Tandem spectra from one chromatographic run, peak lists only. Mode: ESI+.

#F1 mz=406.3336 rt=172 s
Product m/z: 111.118 119.071 179.146 184.076 185.081 256.230 264.272 264.331 265.275 343.264 360.331 361.322 361.352 406.332
Relative: 12 14 13 100 15 13 53 12 23 12 17 16 11 14

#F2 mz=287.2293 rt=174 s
Product m/z: 105.068 107.083 135.078 135.113 161.129 171.115 173.126 185.124 187.140 189.158 213.158 269.219 285.213 287.230
Relative: 18 26 36 28 31 23 21 18 21 25 20 31 33 100

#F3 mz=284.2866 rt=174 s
Product m/z: 107.083 135.078 143.084 149.127 157.097 161.127 185.129 189.122 203.133 213.155 217.153 243.165 259.200 284.285
Relative: 54 75 47 38 42 34 45 36 42 34 35 49 49 100

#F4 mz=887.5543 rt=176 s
Product m/z: 119.084 135.115 155.007 204.183 267.268 283.018 287.233 339.286 341.302 342.301 605.542 627.526 628.533 629.541
Relative: 14 11 13 9 10 49 10 10 65 15 16 100 40 30

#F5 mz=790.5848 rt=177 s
Product m/z: 95.089 109.105 184.080 185.082 265.262 267.276 339.303 341.315 352.296 603.554 604.556 605.570 606.575 607.576
Relative: 6 7 53 5 10 6 7 8 8 10 7 100 46 13

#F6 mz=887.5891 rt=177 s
Product m/z: 109.105 185.083 203.184 213.161 267.278 283.028 284.036 341.316 342.318 605.578 625.542 627.555 628.559 629.564
Relative: 13 15 15 14 13 75 16 76 13 13 15 100 47 20

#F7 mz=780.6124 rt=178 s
Product m/z: 105.072 123.121 184.079 185.082 336.342 361.283 363.304 387.305 389.316 390.320 420.332 592.549 639.596 642.628
Relative: 9 8 100 12 9 17 16 10 29 11 8 8 8 8

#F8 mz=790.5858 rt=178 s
Product m/z: 95.089 135.123 184.079 265.261 267.276 339.299 341.316 352.296 354.313 603.552 604.559 605.570 606.573 607.576
Relative: 5 4 50 10 8 6 10 11 4 12 8 100 46 13

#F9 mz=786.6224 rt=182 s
Product m/z: 121.103 184.080 185.082 247.252 265.262 267.276 337.290 339.299 341.315 352.292 603.551 604.559 605.569 606.569
Relative: 4 100 10 4 10 5 4 8 8 7 21 5 64 6

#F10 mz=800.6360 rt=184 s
Product m/z: 97.103 121.109 151.153 184.076 185.078 186.081 265.257 339.297 605.553 658.611 659.607 660.606 661.619 662.617
Relative: 4 3 3 100 6 3 5 4 3 3 26 20 11 3

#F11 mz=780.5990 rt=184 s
Product m/z: 135.121 184.076 269.232 274.100 337.280 339.298 361.278 362.288 363.295 387.302 389.305 390.314 392.299 592.537
Relative: 18 100 14 26 36 20 31 15 27 16 37 17 15 15

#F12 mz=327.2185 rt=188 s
Product m/z: 89.057 103.075 118.962 128.953 135.108 205.879 212.865 242.856 242.896 284.288 285.265 298.322 325.209 327.219
Relative: 11 10 12 10 10 12 10 11 10 13 23 10 16 100

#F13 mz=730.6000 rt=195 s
Product m/z: 111.121 135.122 184.082 294.327 307.314 308.315 312.336 337.281 339.303 340.303 370.445 392.306 589.574 591.605
Relative: 9 15 20 10 22 16 8 17 100 20 8 18 11 9

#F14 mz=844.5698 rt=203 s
Product m/z: 163.138 184.066 185.070 323.314 339.272 548.328 605.519 656.559 658.544 659.569 660.575 661.590 662.579 695.102
Relative: 10 100 28 12 11 10 14 12 18 60 45 41 31 10

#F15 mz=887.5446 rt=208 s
Product m/z: 105.068 133.094 185.125 269.225 283.013 284.007 341.298 342.290 583.314 605.528 627.519 628.523 629.531 630.523
Relative: 19 14 12 19 82 20 89 27 18 29 100 53 99 32

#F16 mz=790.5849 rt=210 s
Product m/z: 109.105 123.119 135.120 184.079 265.261 267.278 339.301 341.312 352.294 354.311 603.552 605.572 606.574 607.576
Relative: 6 4 4 13 5 6 8 6 6 4 7 100 35 14

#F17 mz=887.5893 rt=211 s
Product m/z: 109.106 133.103 155.016 171.118 184.081 203.190 283.030 341.315 342.320 605.580 606.566 627.554 628.556 629.573
Relative: 17 15 10 10 10 12 60 57 26 22 10 100 42 40

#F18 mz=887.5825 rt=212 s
Product m/z: 107.089 109.099 184.077 203.183 267.281 283.025 341.310 342.319 605.557 627.547 628.551 629.563 630.565 631.573
Relative: 16 22 16 37 17 88 72 23 31 100 44 62 17 18

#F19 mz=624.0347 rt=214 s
Product m/z: 247.935 269.938 331.953 393.968 413.970 415.973 455.987 475.996 477.987 540.003 540.998 558.008 622.030 624.035
Relative: 2 2 3 4 4 3 4 4 6 14 3 6 100 5

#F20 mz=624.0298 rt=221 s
Product m/z: 331.954 351.959 352.945 393.972 413.976 415.972 455.988 475.992 477.988 540.004 541.004 558.020 622.029 624.039
Relative: 3 2 2 5 2 2 3 3 6 11 5 5 100 4

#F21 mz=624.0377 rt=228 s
Product m/z: 289.943 331.952 351.963 393.973 413.975 415.976 455.988 475.991 477.991 540.007 541.010 558.017 622.029 624.034
Relative: 2 3 2 5 2 3 2 4 6 15 2 6 100 3

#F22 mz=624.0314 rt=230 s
Product m/z: 291.936 331.957 351.958 393.971 413.980 415.970 455.991 475.994 477.990 540.004 541.009 558.017 622.030 624.032
Relative: 2 2 2 5 2 2 4 3 7 17 2 6 100 4

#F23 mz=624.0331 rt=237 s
Product m/z: 289.941 351.957 353.955 393.971 413.973 415.970 455.988 475.993 477.991 540.007 541.007 558.020 622.030 624.034
Relative: 3 2 2 5 3 4 4 3 8 18 3 4 100 5

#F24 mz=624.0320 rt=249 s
Product m/z: 331.953 393.970 413.977 415.971 455.989 457.985 475.993 477.989 478.982 540.005 541.012 558.014 622.030 624.034
Relative: 3 4 3 3 4 2 4 7 2 19 2 5 100 3

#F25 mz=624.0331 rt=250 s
Product m/z: 290.931 331.952 351.959 393.970 413.975 415.971 455.988 475.988 477.988 540.005 541.009 558.015 622.029 624.039
Relative: 2 3 2 5 3 2 4 5 8 17 2 6 100 4

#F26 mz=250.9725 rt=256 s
Product m/z: 115.959 116.968 116.985 133.967 145.933 150.944 167.916 169.904 172.917 185.925 204.951 211.861 212.011 226.960
Relative: 100 12 11 25 10 13 23 11 13 10 10 10 12 10

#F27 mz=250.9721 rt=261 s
Product m/z: 98.987 113.965 114.961 115.959 117.964 133.970 152.941 162.901 170.955 180.875 185.927 188.970 193.974 203.939
Relative: 12 12 11 100 7 14 8 7 14 7 10 9 8 11

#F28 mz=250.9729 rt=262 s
Product m/z: 113.963 114.963 115.959 117.961 132.970 133.970 134.973 152.946 162.904 162.945 167.913 186.931 196.927 206.982
Relative: 22 16 100 22 12 40 10 10 10 11 24 9 11 10

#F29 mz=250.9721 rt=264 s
Product m/z: 113.964 114.963 115.960 116.957 133.969 134.976 150.926 157.014 168.918 168.944 185.979 201.043 203.990 229.966
Relative: 20 10 100 10 42 8 8 8 11 8 9 8 8 8

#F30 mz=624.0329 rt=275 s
Product m/z: 289.944 331.955 351.962 393.969 413.977 415.974 455.985 475.990 477.989 540.007 541.007 558.015 622.029 624.036
Relative: 2 3 2 5 4 3 4 4 7 18 2 6 100 4

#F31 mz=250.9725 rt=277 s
Product m/z: 53.936 82.916 98.987 113.964 114.965 115.960 116.960 133.971 151.981 156.992 167.019 167.928 169.934 224.933
Relative: 10 9 9 15 17 100 9 42 11 9 9 9 9 13

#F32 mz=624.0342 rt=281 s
Product m/z: 289.946 290.930 331.953 351.961 393.971 413.975 415.974 455.987 475.997 477.990 540.005 558.015 622.030 624.034
Relative: 2 3 3 2 5 4 2 4 4 7 17 6 100 4

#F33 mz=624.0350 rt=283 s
Product m/z: 331.953 351.959 373.966 393.970 413.979 415.971 455.984 475.996 477.989 540.006 541.005 558.017 622.029 624.032
Relative: 3 2 2 5 3 3 5 4 8 14 3 5 100 3

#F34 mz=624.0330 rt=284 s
Product m/z: 269.934 291.941 331.954 393.970 413.975 415.975 455.986 475.992 477.989 540.006 541.009 558.015 622.029 624.028
Relative: 2 2 2 4 4 3 5 3 9 18 3 7 100 4

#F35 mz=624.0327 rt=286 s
Product m/z: 269.942 331.954 351.954 393.970 413.978 415.969 455.989 475.993 477.988 540.006 541.008 558.016 622.029 624.033
Relative: 2 3 2 4 3 3 3 4 9 16 3 5 100 2

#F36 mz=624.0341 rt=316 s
Product m/z: 289.944 331.957 393.970 413.976 415.974 455.986 457.981 475.992 477.988 540.005 541.011 558.014 622.029 624.036
Relative: 2 2 5 5 3 4 2 4 6 17 3 5 100 3

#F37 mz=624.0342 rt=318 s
Product m/z: 331.953 351.961 393.972 413.977 415.973 455.987 457.977 475.992 477.989 540.006 541.007 558.018 622.030 624.032
Relative: 2 2 8 3 3 5 2 4 8 17 3 5 100 3

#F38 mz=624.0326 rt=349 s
Product m/z: 331.953 351.960 393.972 413.976 415.975 455.989 457.985 475.993 477.990 540.005 541.014 558.020 622.029 622.137
Relative: 5 3 4 3 5 4 4 5 5 21 4 7 100 3

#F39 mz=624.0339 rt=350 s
Product m/z: 289.941 351.961 353.953 393.969 413.976 415.970 455.986 475.989 477.988 540.005 541.009 558.018 622.029 624.031
Relative: 2 5 2 5 3 3 4 7 8 17 4 6 100 3

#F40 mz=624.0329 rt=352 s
Product m/z: 291.942 331.955 351.958 393.973 413.976 415.969 455.986 475.995 477.988 540.005 541.010 558.014 622.029 624.033
Relative: 2 2 2 4 3 4 3 3 5 13 2 6 100 3

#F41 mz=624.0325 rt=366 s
Product m/z: 289.941 331.953 351.957 393.970 413.977 415.971 455.991 475.995 477.987 540.007 541.007 558.013 622.028 624.031
Relative: 2 3 3 6 4 3 2 4 7 18 3 5 100 4

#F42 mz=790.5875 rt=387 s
Product m/z: 151.153 184.080 265.265 267.276 339.302 341.317 342.318 352.297 421.285 603.553 605.572 606.576 607.573 647.619
Relative: 4 20 10 8 9 13 5 7 5 10 100 48 12 5

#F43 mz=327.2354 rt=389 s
Product m/z: 107.082 135.044 149.023 163.077 164.119 187.117 215.889 216.904 240.896 243.213 281.151 285.183 325.221 327.235
Relative: 11 10 12 12 12 11 17 12 12 10 12 10 40 100

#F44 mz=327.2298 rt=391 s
Product m/z: 97.066 107.051 121.102 150.027 158.960 170.994 192.873 206.094 220.875 233.908 238.136 253.192 325.213 327.229
Relative: 11 11 13 12 11 12 14 12 12 17 11 17 24 100

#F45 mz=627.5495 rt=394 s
Product m/z: 133.102 184.073 267.273 301.147 302.157 321.244 325.222 326.221 327.239 328.242 331.237 341.320 351.247 627.546
Relative: 11 21 8 15 8 11 8 11 100 28 9 9 9 13

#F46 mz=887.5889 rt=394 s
Product m/z: 105.073 123.121 184.077 265.010 283.029 341.312 342.319 361.274 395.315 603.550 627.549 628.552 629.555 630.573
Relative: 10 9 10 10 47 67 9 14 12 10 100 37 39 15

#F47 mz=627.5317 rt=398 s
Product m/z: 109.101 282.272 301.141 305.252 321.235 325.215 327.228 328.228 329.234 341.304 349.231 624.357 625.358 627.529
Relative: 11 11 16 15 9 16 100 25 14 21 10 11 10 12

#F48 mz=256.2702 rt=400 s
Product m/z: 51.013 99.959 115.967 116.107 117.036 126.839 130.131 143.088 158.990 159.123 166.088 190.007 192.885 256.270
Relative: 18 14 17 15 14 13 26 19 14 18 16 19 17 100

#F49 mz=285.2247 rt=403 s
Product m/z: 95.086 107.087 109.102 135.082 135.120 147.116 159.123 161.097 161.137 179.150 185.131 201.127 230.870 285.224
Relative: 10 9 11 11 12 9 14 16 9 9 9 11 9 100

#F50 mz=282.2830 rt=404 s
Product m/z: 134.097 135.119 143.088 145.105 150.025 157.100 163.148 171.080 173.130 201.128 213.141 229.164 240.161 240.279
Relative: 71 58 66 83 67 80 77 100 78 96 81 67 59 73

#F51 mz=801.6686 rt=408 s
Product m/z: 120.087 184.071 185.072 247.238 264.265 339.284 605.545 606.527 617.534 619.542 659.586 660.592 661.606 662.613
Relative: 3 100 9 5 3 6 4 3 3 4 19 12 9 10

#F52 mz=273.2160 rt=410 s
Product m/z: 97.066 111.078 129.066 133.097 145.097 172.119 177.165 189.155 201.160 215.146 215.175 255.212 258.196 273.219
Relative: 21 33 26 19 29 19 35 22 34 22 21 27 37 100

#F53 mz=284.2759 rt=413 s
Product m/z: 95.081 107.078 119.079 133.093 135.070 145.094 173.123 177.119 185.121 243.205 259.185 269.211 282.206 284.279
Relative: 34 31 27 30 31 26 27 34 43 30 31 26 41 100

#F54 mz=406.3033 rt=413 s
Product m/z: 117.066 149.019 151.108 183.791 184.061 185.061 264.252 264.889 265.256 265.318 278.256 295.054 360.301 374.221
Relative: 12 15 11 13 84 18 100 11 14 13 14 11 30 11

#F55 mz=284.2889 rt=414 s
Product m/z: 105.068 107.086 121.099 131.079 147.113 149.128 177.122 187.107 189.125 199.138 201.123 245.188 269.220 284.290
Relative: 41 41 40 44 44 58 48 48 61 51 44 40 61 100

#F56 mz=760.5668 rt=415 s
Product m/z: 111.110 124.997 184.069 185.071 313.266 338.272 339.281 340.288 341.294 367.307 577.503 579.512 758.556 760.577
Relative: 4 4 100 12 5 3 10 3 4 4 10 4 4 5

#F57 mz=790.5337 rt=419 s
Product m/z: 109.097 121.097 184.067 265.244 267.260 339.278 341.295 352.275 354.297 603.511 604.520 605.531 606.533 607.535
Relative: 3 4 24 13 9 8 8 10 5 10 6 100 41 9

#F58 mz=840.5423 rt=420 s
Product m/z: 121.098 133.097 184.067 207.992 411.370 577.502 578.496 579.513 653.527 655.545 656.546 657.561 659.578 697.592
Relative: 9 8 100 11 9 13 8 10 9 41 17 11 14 17

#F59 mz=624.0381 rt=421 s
Product m/z: 269.936 289.946 331.952 393.971 413.984 415.973 455.987 475.995 477.989 540.007 541.009 558.020 622.032 624.038
Relative: 2 2 2 4 2 3 3 5 7 17 2 4 100 4

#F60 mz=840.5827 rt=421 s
Product m/z: 171.125 184.074 208.002 400.296 577.526 578.525 653.556 654.558 655.579 656.558 656.574 657.577 659.606 698.612
Relative: 6 100 9 6 7 9 11 7 36 10 8 8 20 8

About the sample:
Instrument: maXis
Method: aqueous extract, maXis
Run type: blank
Dataset: Human dataset
